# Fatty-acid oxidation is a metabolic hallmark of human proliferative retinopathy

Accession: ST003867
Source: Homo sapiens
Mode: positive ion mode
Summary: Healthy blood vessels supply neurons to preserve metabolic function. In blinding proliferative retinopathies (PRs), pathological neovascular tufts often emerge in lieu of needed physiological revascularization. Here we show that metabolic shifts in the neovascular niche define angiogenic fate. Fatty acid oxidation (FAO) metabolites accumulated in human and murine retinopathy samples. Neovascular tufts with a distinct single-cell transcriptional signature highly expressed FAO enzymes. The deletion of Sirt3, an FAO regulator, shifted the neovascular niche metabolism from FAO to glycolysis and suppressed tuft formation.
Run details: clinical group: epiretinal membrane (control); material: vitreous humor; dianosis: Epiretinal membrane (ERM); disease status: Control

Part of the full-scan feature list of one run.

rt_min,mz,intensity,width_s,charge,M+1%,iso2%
1.62,660.541,6.9e4,5,-,-,-
1.62,215.070,6.1e4,2,-,-,-
1.62,537.395,5.9e4,4,-,-,-
1.62,730.244,5.6e4,3,-,-,-
1.62,684.578,5.1e4,4,-,-,-
1.62,537.488,5.1e4,8,-,-,-
1.62,259.169,5.0e4,8,-,-,-
1.63,544.457,3.2e5,4,1,34,-
1.63,73.715,1.0e5,4,-,-,-
1.63,686.557,9.0e4,4,1,46,-
1.63,700.572,8.3e4,5,1,52,-
1.63,672.541,6.8e4,4,-,-,-
1.63,632.510,5.4e4,5,-,-,-
1.63,656.226,4.6e4,3,-,-,-
1.64,666.368,4.5e5,4,1,31,9
1.64,516.426,4.3e5,5,1,26,-
1.64,708.512,2.8e5,5,1,53,15
1.64,73.715,2.5e5,4,-,-,-
1.64,680.480,2.1e5,4,1,42,-
1.64,643.292,1.4e5,4,1,25,-
1.64,607.391,9.7e4,4,1,53,-
1.64,73.827,9.3e4,3,-,-,-
1.64,550.217,8.4e4,5,-,-,-
1.64,496.421,8.4e4,6,-,-,-
1.64,714.588,8.1e4,5,1,68,-
1.64,503.108,8.0e4,6,-,-,-
1.64,761.485,7.3e4,4,-,-,-
1.64,547.402,6.5e4,6,-,-,-
1.64,565.248,6.3e4,3,-,-,-
1.64,701.409,5.4e4,5,-,-,-
1.65,638.337,9.1e5,5,1,38,8
1.65,488.395,2.7e5,5,1,28,-
1.65,519.139,2.2e5,5,1,37,23
1.65,462.147,1.8e5,5,-,-,-
1.65,429.089,1.5e5,7,-,-,-
1.65,468.390,1.1e5,5,-,-,-
1.65,685.436,7.5e4,4,-,-,-
1.65,679.449,6.7e4,4,-,-,-
1.65,247.206,5.3e4,4,-,-,-
1.65,658.525,5.2e4,3,-,-,-
